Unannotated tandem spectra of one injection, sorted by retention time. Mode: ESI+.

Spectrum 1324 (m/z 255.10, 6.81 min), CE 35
* 123.10 | 100

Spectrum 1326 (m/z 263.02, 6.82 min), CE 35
* 84.14 | 4
* 129.18 | 4
* 130.15 | 15
* 134.17 | 8
* 147.17 | 14
* 148.23 | 5
* 185.23 | 6
* 199.06 | 5
* 209.11 | 8
* 217.18 | 29
* 227.01 | 36
* 228.03 | 18
* 245.05 | 100
* 246.05 | 5

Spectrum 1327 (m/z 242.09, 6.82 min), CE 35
* 110.20 | 4
* 152.11 | 4
* 156.16 | 3
* 180.17 | 9
* 188.96 | 15
* 198.15 | 19
* 206.25 | 4
* 206.92 | 11
* 224.08 | 100
* 224.98 | 39

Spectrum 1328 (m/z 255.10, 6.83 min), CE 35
* 123.14 | 100

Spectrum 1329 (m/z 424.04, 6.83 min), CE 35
* 133.37 | 30
* 195.29 | 30
* 202.12 | 21
* 252.40 | 25
* 255.09 | 31
* 281.33 | 19
* 292.12 | 43
* 303.23 | 21
* 304.34 | 22
* 308.00 | 51
* 322.44 | 66
* 343.96 | 100
* 388.12 | 29
* 405.22 | 44

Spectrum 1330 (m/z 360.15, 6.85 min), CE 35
* 196.18 | 14
* 197.80 | 15
* 209.07 | 21
* 213.14 | 15
* 223.12 | 20
* 226.15 | 88
* 227.25 | 78
* 244.19 | 100
* 270.25 | 85
* 294.29 | 21
* 324.09 | 13
* 341.27 | 50
* 342.23 | 44
* 350.79 | 27

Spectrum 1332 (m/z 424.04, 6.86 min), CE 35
* 181.24 | 8
* 182.21 | 14
* 294.54 | 27
* 310.31 | 37
* 333.07 | 34
* 342.19 | 15
* 344.05 | 52
* 350.39 | 29
* 387.41 | 83
* 405.20 | 100
* 414.95 | 54
* 415.61 | 26

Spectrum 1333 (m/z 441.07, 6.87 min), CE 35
* 162.19 | 53
* 179.11 | 30
* 244.80 | 35
* 256.07 | 17
* 268.36 | 11
* 277.05 | 36
* 279.22 | 33
* 343.23 | 16
* 366.01 | 32
* 376.80 | 100
* 385.90 | 22
* 422.21 | 33
* 424.17 | 19

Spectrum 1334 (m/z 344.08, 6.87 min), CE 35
* 118.11 | 33
* 132.03 | 7
* 150.11 | 7
* 182.06 | 100
* 212.20 | 3
* 310.99 | 17
* 326.04 | 9

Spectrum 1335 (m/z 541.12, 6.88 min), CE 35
* 182.19 | 57
* 196.34 | 16
* 211.12 | 17
* 321.13 | 21
* 339.09 | 100
* 342.98 | 41
* 343.94 | 35
* 412.11 | 14
* 423.56 | 21
* 460.01 | 28
* 460.72 | 89
* 477.41 | 13
* 522.81 | 11
* 524.12 | 11

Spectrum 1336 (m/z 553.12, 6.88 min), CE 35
* 389.19 | 14
* 390.97 | 22
* 437.34 | 18
* 456.22 | 18
* 472.87 | 100
* 535.35 | 15

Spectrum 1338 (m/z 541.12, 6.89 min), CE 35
* 277.00 | 11
* 299.08 | 4
* 311.12 | 3
* 321.23 | 6
* 339.20 | 100
* 343.97 | 30
* 372.10 | 13
* 378.80 | 6
* 410.03 | 4
* 423.64 | 4
* 460.58 | 93
* 523.01 | 6
* 524.59 | 4

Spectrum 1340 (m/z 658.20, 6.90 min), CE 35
* 194.87 | 15
* 306.09 | 22
* 310.21 | 12
* 398.92 | 22
* 409.33 | 19
* 429.34 | 19
* 448.12 | 11
* 478.38 | 28
* 495.78 | 69
* 640.12 | 100

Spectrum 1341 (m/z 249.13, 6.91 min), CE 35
* 118.11 | 100

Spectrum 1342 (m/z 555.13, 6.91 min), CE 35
* 196.22 | 31
* 357.40 | 15
* 358.01 | 86
* 379.17 | 5
* 421.60 | 6
* 437.73 | 9
* 472.61 | 12
* 474.53 | 100
* 536.07 | 7
* 537.22 | 22
* 538.06 | 16

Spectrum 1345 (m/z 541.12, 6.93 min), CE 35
* 210.25 | 8
* 243.15 | 10
* 322.15 | 7
* 339.10 | 100
* 339.96 | 7
* 344.09 | 6
* 353.94 | 4
* 372.05 | 15
* 412.01 | 35
* 423.63 | 4
* 460.46 | 13
* 480.02 | 6
* 495.49 | 6
* 524.03 | 5

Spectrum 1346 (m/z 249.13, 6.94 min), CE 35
* 72.24 | 3
* 118.14 | 100
* 173.11 | 4

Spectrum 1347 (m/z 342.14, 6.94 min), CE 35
* 118.14 | 100
* 144.15 | 8
* 274.08 | 13
* 309.92 | 20
* 324.13 | 8

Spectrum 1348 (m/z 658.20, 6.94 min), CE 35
* 246.22 | 5
* 320.23 | 5
* 379.92 | 12
* 397.86 | 10
* 414.41 | 5
* 415.86 | 6
* 448.05 | 5
* 474.17 | 7
* 477.80 | 100
* 482.05 | 6
* 483.19 | 7
* 495.90 | 11
* 622.31 | 9
* 640.09 | 5

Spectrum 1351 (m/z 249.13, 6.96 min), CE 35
* 72.21 | 4
* 118.15 | 100
* 173.03 | 9

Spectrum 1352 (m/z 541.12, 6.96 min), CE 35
* 243.12 | 18
* 262.05 | 9
* 339.01 | 100
* 343.57 | 14
* 344.19 | 20
* 361.04 | 10
* 372.11 | 19
* 411.95 | 44
* 442.41 | 8
* 460.60 | 22
* 479.96 | 11
* 491.74 | 9
* 523.12 | 12
* 524.03 | 16

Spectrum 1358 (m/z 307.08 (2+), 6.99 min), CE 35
* 130.14 | 91
* 131.17 | 3
* 242.74 | 26
* 269.63 | 33
* 275.75 | 54
* 298.06 | 7
* 298.75 | 85
* 355.10 | 100
* 356.19 | 10
* 381.00 | 6
* 409.08 | 13
* 484.08 | 55
* 485.21 | 7
* 538.09 | 14

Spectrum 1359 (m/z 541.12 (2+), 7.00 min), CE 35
* 209.60 | 5
* 321.19 | 8
* 339.09 | 100
* 348.86 | 5
* 350.99 | 5
* 372.06 | 24
* 379.00 | 14
* 412.00 | 26
* 460.84 | 10
* 480.08 | 4
* 522.89 | 20
* 523.97 | 12
* 736.48 | 22
* 776.61 | 4

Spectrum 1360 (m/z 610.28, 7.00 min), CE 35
* 174.13 | 3
* 195.14 | 18
* 236.19 | 7
* 365.21 | 14
* 366.27 | 6
* 368.23 | 13
* 397.27 | 100
* 398.31 | 28
* 436.10 | 15
* 448.23 | 99
* 449.23 | 29
* 577.25 | 22
* 578.27 | 9
* 592.36 | 3

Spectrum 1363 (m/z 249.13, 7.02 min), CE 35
* 72.16 | 4
* 114.96 | 15
* 117.03 | 5
* 118.12 | 100
* 173.10 | 39
* 174.91 | 3
* 231.03 | 10

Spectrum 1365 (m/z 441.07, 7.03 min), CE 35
* 179.23 | 13
* 199.25 | 13
* 251.15 | 10
* 307.09 | 89
* 312.12 | 51
* 324.18 | 10
* 340.08 | 12
* 344.08 | 33
* 363.26 | 15
* 366.07 | 16
* 377.08 | 100
* 422.09 | 14
* 423.11 | 74
* 424.07 | 25

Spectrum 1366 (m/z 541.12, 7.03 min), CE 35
* 210.00 | 21
* 242.98 | 7
* 316.65 | 7
* 321.21 | 23
* 339.11 | 100
* 339.92 | 10
* 343.01 | 17
* 343.97 | 8
* 372.22 | 9
* 379.04 | 12
* 412.14 | 37
* 423.16 | 9
* 461.95 | 12
* 524.33 | 9

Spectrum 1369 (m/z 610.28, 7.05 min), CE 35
* 195.07 | 16
* 236.25 | 8
* 365.23 | 10
* 366.20 | 6
* 368.20 | 10
* 397.25 | 100
* 398.31 | 29
* 434.23 | 4
* 436.11 | 13
* 448.19 | 100
* 449.23 | 29
* 577.25 | 23
* 578.26 | 11
* 592.28 | 4

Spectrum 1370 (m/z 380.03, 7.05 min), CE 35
* 311.93 | 100

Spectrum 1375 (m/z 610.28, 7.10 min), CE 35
* 195.08 | 15
* 224.20 | 3
* 236.16 | 7
* 365.27 | 10
* 366.25 | 4
* 368.17 | 11
* 397.21 | 100
* 398.23 | 31
* 436.10 | 16
* 448.20 | 100
* 449.23 | 27
* 577.27 | 22
* 578.26 | 10
* 592.26 | 3

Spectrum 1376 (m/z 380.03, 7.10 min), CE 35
* 311.93 | 100

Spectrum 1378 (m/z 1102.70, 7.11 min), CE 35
* 339.26 | 6
* 485.28 | 23
* 486.22 | 14
* 607.28 | 11
* 647.24 | 32
* 648.33 | 17
* 665.23 | 100
* 666.32 | 62
* 892.35 | 11
* 970.43 | 7
* 1043.58 | 11
* 1044.49 | 17
* 1083.50 | 13
* 1084.49 | 31

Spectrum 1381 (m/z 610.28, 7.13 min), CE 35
* 195.18 | 13
* 236.18 | 9
* 365.19 | 11
* 366.18 | 5
* 368.18 | 10
* 369.28 | 3
* 397.21 | 96
* 398.22 | 26
* 436.10 | 14
* 437.26 | 3
* 448.16 | 100
* 449.28 | 26
* 577.25 | 23
* 578.25 | 7

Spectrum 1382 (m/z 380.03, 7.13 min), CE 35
* 311.92 | 100

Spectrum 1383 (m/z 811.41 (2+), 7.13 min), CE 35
* 666.09 | 21
* 679.89 | 52
* 680.53 | 40
* 722.70 | 19
* 736.36 | 85
* 736.98 | 100
* 788.12 | 26
* 793.15 | 12
* 794.05 | 9
* 1065.57 | 13
* 1164.53 | 24
* 1165.57 | 15
* 1221.59 | 11
* 1222.57 | 7

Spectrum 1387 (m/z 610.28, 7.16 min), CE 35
* 195.10 | 15
* 236.25 | 7
* 365.29 | 12
* 366.24 | 4
* 368.19 | 12
* 369.31 | 4
* 397.24 | 94
* 398.25 | 30
* 436.11 | 15
* 448.24 | 100
* 449.21 | 30
* 577.27 | 21
* 578.34 | 10
* 592.32 | 4

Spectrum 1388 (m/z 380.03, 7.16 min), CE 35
* 311.95 | 100

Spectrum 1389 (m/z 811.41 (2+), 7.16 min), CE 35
* 666.14 | 11
* 680.09 | 45
* 680.96 | 11
* 722.64 | 13
* 736.65 | 100
* 737.52 | 15
* 787.89 | 10
* 788.71 | 9
* 793.62 | 7
* 801.66 | 5
* 1065.61 | 8
* 1164.54 | 14
* 1165.57 | 14
* 1222.61 | 5

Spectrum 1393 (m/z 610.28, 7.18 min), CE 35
* 195.13 | 15
* 236.17 | 7
* 365.25 | 12
* 366.31 | 5
* 368.19 | 11
* 397.30 | 100
* 398.29 | 25
* 436.13 | 15
* 437.33 | 3
* 448.23 | 100
* 449.24 | 25
* 577.28 | 23
* 578.30 | 9
* 592.28 | 3

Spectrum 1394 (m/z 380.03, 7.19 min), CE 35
* 311.91 | 100

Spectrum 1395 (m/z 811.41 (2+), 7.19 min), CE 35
* 666.09 | 13
* 679.78 | 23
* 680.48 | 31
* 722.39 | 7
* 723.08 | 9
* 736.59 | 100
* 737.46 | 21
* 788.03 | 17
* 788.86 | 6
* 793.32 | 9
* 1065.42 | 7
* 1066.40 | 5
* 1164.54 | 14
* 1165.60 | 13

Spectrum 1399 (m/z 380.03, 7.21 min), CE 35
* 311.92 | 100

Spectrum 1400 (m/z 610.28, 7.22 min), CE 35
* 195.16 | 15
* 236.25 | 8
* 365.24 | 12
* 366.25 | 5
* 368.23 | 11
* 369.30 | 3
* 397.28 | 100
* 398.27 | 26
* 434.11 | 4
* 436.19 | 12
* 448.23 | 99
* 449.23 | 23
* 577.33 | 23
* 578.36 | 10

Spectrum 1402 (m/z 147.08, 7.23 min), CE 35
* 130.07 | 100

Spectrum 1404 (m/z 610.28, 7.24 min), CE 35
* 195.09 | 14
* 236.26 | 8
* 365.23 | 11
* 366.26 | 5
* 368.26 | 9
* 369.27 | 4
* 397.26 | 100
* 398.32 | 34
* 436.19 | 11
* 437.22 | 4
* 448.23 | 98
* 449.23 | 35
* 577.31 | 20
* 578.39 | 11

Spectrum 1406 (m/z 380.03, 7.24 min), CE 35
* 311.92 | 100

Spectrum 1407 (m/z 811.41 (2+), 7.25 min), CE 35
* 665.89 | 8
* 666.58 | 10
* 680.08 | 47
* 681.01 | 8
* 723.05 | 8
* 736.64 | 100
* 737.45 | 19
* 788.17 | 19
* 788.89 | 5
* 793.13 | 8
* 801.82 | 5
* 1065.50 | 7
* 1164.49 | 15
* 1165.56 | 11

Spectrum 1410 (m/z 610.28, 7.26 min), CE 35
* 195.08 | 15
* 224.16 | 3
* 236.24 | 7
* 365.21 | 12
* 366.18 | 4
* 368.17 | 13
* 397.25 | 100
* 398.25 | 25
* 436.07 | 14
* 448.21 | 99
* 449.20 | 25
* 577.28 | 24
* 578.27 | 9
* 592.25 | 4

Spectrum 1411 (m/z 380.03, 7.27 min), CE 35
* 311.93 | 100

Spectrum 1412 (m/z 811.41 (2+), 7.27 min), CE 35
* 666.15 | 18
* 679.84 | 31
* 680.48 | 43
* 722.74 | 19
* 736.32 | 64
* 737.01 | 100
* 787.88 | 12
* 788.57 | 16
* 793.16 | 9
* 801.81 | 7
* 1065.49 | 7
* 1164.58 | 18
* 1165.59 | 16
* 1221.62 | 7

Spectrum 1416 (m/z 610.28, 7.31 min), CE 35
* 195.07 | 14
* 236.20 | 6
* 365.24 | 11
* 366.28 | 6
* 368.16 | 11
* 397.22 | 100
* 398.23 | 31
* 436.08 | 15
* 448.23 | 95
* 449.22 | 27
* 577.28 | 23
* 578.34 | 11

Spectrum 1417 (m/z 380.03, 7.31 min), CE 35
* 311.94 | 100

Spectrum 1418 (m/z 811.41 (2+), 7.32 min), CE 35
* 666.13 | 9
* 679.75 | 19
* 680.46 | 36
* 722.70 | 10
* 728.20 | 6
* 736.67 | 100
* 737.51 | 16
* 788.19 | 22
* 793.22 | 7
* 801.80 | 6
* 1065.48 | 6
* 1164.50 | 14
* 1165.59 | 13
* 1221.58 | 6

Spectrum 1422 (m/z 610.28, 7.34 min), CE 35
* 195.15 | 14
* 236.18 | 7
* 365.28 | 11
* 366.27 | 5
* 368.17 | 12
* 397.28 | 100
* 398.26 | 28
* 436.13 | 17
* 437.28 | 3
* 448.24 | 100
* 449.21 | 23
* 577.31 | 23
* 578.33 | 10
* 592.25 | 3

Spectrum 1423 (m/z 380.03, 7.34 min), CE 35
* 311.95 | 100

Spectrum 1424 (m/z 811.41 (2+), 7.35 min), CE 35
* 666.18 | 13
* 680.10 | 49
* 680.91 | 8
* 723.07 | 9
* 736.69 | 100
* 737.42 | 25
* 788.44 | 25
* 794.06 | 7
* 1065.53 | 6
* 1066.52 | 6
* 1164.52 | 10
* 1165.52 | 13
* 1221.69 | 5
* 1222.61 | 6

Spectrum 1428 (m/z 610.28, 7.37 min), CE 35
* 195.15 | 15
* 236.19 | 10
* 365.27 | 11
* 366.31 | 8
* 368.22 | 10
* 369.25 | 4
* 397.23 | 100
* 398.24 | 47
* 436.15 | 14
* 437.15 | 6
* 448.20 | 98
* 449.29 | 43
* 577.23 | 18
* 578.29 | 15

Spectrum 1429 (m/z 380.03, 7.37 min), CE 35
* 311.95 | 100

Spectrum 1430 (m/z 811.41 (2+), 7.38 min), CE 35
* 666.18 | 13
* 679.80 | 11
* 680.46 | 44
* 722.79 | 13
* 736.73 | 100
* 737.50 | 24
* 788.46 | 20
* 793.32 | 6
* 801.78 | 5
* 1066.43 | 7
* 1164.50 | 9
* 1165.57 | 16
* 1166.51 | 5
* 1222.60 | 6

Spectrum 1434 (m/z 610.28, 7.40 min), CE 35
* 195.09 | 15
* 236.25 | 8
* 365.23 | 13
* 366.24 | 5
* 368.10 | 10
* 397.25 | 100
* 398.32 | 31
* 436.22 | 12
* 437.29 | 4
* 448.25 | 93
* 449.24 | 28
* 577.29 | 23
* 578.37 | 8

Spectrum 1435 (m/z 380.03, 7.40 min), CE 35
* 311.89 | 100

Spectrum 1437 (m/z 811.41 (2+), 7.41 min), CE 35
* 666.10 | 15
* 679.82 | 35
* 680.53 | 53
* 722.72 | 18
* 727.99 | 10
* 736.35 | 64
* 737.00 | 100
* 787.84 | 9
* 788.64 | 28
* 801.75 | 9
* 1065.57 | 11
* 1164.57 | 23
* 1165.55 | 20
* 1166.52 | 8

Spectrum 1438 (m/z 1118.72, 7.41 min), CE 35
* 667.39 | 100

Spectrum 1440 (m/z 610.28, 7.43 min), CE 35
* 195.08 | 14
* 236.14 | 7
* 365.24 | 12
* 366.20 | 4
* 368.19 | 11
* 397.27 | 100
* 398.27 | 22
* 436.17 | 13
* 448.20 | 95
* 449.28 | 22
* 577.30 | 22
* 578.31 | 8
* 592.23 | 4

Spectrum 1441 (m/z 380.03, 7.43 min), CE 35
* 311.92 | 100

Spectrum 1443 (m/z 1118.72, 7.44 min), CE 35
* 601.42 | 100

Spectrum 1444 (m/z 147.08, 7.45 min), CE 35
* 130.08 | 100

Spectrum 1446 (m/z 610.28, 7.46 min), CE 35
* 195.08 | 14
* 236.16 | 8
* 365.24 | 11
* 366.25 | 4
* 368.19 | 10
* 397.24 | 100
* 398.31 | 26
* 434.26 | 3
* 436.16 | 13
* 437.28 | 4
* 448.17 | 96
* 449.22 | 25
* 577.29 | 21
* 578.39 | 10

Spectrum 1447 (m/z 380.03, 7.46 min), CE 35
* 311.92 | 100

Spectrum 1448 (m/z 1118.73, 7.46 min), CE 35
* 722.47 | 100

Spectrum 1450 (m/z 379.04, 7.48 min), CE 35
* 309.92 | 30
* 310.93 | 100

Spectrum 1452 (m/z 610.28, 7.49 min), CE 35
* 195.17 | 14
* 236.17 | 6
* 365.27 | 13
* 366.25 | 5
* 368.23 | 10
* 397.28 | 97
* 398.26 | 30
* 436.21 | 16
* 437.33 | 4
* 448.25 | 100
* 449.21 | 31
* 577.31 | 21
* 578.42 | 11
* 592.29 | 4

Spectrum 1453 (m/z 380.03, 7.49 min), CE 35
* 311.93 | 100

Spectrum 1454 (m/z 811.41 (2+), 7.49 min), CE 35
* 666.08 | 13
* 679.81 | 25
* 680.50 | 34
* 722.68 | 13
* 723.53 | 5
* 736.65 | 100
* 737.56 | 17
* 787.93 | 11
* 788.72 | 11
* 793.22 | 8
* 1065.48 | 6
* 1164.50 | 11
* 1165.49 | 13
* 1222.61 | 5

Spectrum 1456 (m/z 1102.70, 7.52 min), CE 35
* 485.33 | 26
* 486.26 | 17
* 607.33 | 10
* 608.37 | 9
* 647.28 | 26
* 648.35 | 24
* 665.24 | 100
* 666.37 | 69
* 892.52 | 8
* 893.43 | 8
* 1043.34 | 12
* 1044.45 | 20
* 1083.61 | 20
* 1084.58 | 38

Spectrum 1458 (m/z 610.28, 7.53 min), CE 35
* 174.20 | 4
* 195.12 | 16
* 236.22 | 7
* 365.29 | 10
* 366.20 | 5
* 368.11 | 11
* 397.25 | 95
* 398.24 | 32
* 436.10 | 14
* 437.26 | 4
* 448.26 | 100
* 449.36 | 26
* 577.30 | 21
* 578.28 | 11

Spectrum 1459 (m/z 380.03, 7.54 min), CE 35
* 311.91 | 100

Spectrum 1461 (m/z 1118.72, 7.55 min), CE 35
* 668.10 | 100

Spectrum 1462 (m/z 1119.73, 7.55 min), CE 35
* 486.28 | 7
* 609.49 | 19
* 683.61 | 19
* 698.97 | 28
* 1102.06 | 100

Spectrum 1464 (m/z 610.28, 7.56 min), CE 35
* 174.22 | 3
* 195.08 | 16
* 236.17 | 7
* 365.30 | 13
* 366.25 | 5
* 368.09 | 13
* 397.25 | 99
* 398.30 | 28
* 436.11 | 14
* 448.23 | 100
* 449.24 | 27
* 577.29 | 24
* 578.38 | 10
* 592.23 | 4

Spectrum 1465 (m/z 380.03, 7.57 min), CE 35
* 311.95 | 100
* 336.02 | 4

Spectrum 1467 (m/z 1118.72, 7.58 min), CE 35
* 1098.19 | 100

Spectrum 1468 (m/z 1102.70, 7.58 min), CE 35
* 339.24 | 6
* 485.35 | 17
* 486.28 | 16
* 607.28 | 11
* 647.20 | 25
* 648.31 | 17
* 665.29 | 100
* 666.37 | 45
* 891.37 | 7
* 892.43 | 10
* 1043.32 | 10
* 1044.48 | 15
* 1083.83 | 18
* 1084.64 | 21

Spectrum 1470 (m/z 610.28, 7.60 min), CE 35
* 195.13 | 15
* 236.25 | 8
* 365.26 | 11
* 366.24 | 5
* 368.21 | 12
* 397.29 | 98
* 398.30 | 25
* 436.16 | 14
* 437.28 | 3
* 448.22 | 100
* 449.30 | 27
* 577.31 | 24
* 578.38 | 9
* 592.22 | 4

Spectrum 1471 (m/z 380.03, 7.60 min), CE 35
* 311.95 | 100
* 336.03 | 5

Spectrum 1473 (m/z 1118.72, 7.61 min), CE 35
* 666.10 | 100

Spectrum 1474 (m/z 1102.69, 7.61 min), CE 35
* 485.29 | 23
* 486.37 | 18
* 607.27 | 8
* 647.33 | 32
* 648.30 | 20
* 665.27 | 100
* 666.29 | 77
* 892.45 | 13
* 971.41 | 7
* 989.60 | 9
* 1043.37 | 14
* 1044.40 | 16
* 1083.55 | 17
* 1084.63 | 39

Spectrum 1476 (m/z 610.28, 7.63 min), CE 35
* 195.13 | 14
* 236.29 | 7
* 365.30 | 12
* 366.28 | 5
* 368.16 | 11
* 397.29 | 98
* 398.26 | 26
* 436.18 | 14
* 437.26 | 3
* 448.27 | 100
* 449.27 | 24
* 577.24 | 21
* 578.33 | 10
* 592.29 | 4

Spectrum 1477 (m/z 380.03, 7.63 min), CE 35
* 311.96 | 100
* 336.05 | 5

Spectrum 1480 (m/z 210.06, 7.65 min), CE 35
* 175.02 | 5
* 192.92 | 100

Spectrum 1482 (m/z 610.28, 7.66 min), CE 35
* 195.13 | 17
* 236.15 | 8
* 365.22 | 11
* 366.21 | 4
* 368.19 | 11
* 397.25 | 100
* 398.31 | 24
* 436.16 | 14
* 437.24 | 3
* 448.20 | 100
* 449.31 | 24
* 577.24 | 25
* 578.39 | 11
* 592.30 | 4

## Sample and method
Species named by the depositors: Brassica oleracea var. capitata
Instrument: LTQ-FT (Thermo Fisher Scientific)
Sample: treatment: 0t compost; tissue: leaf; cultivar: YR Seisyun
Project: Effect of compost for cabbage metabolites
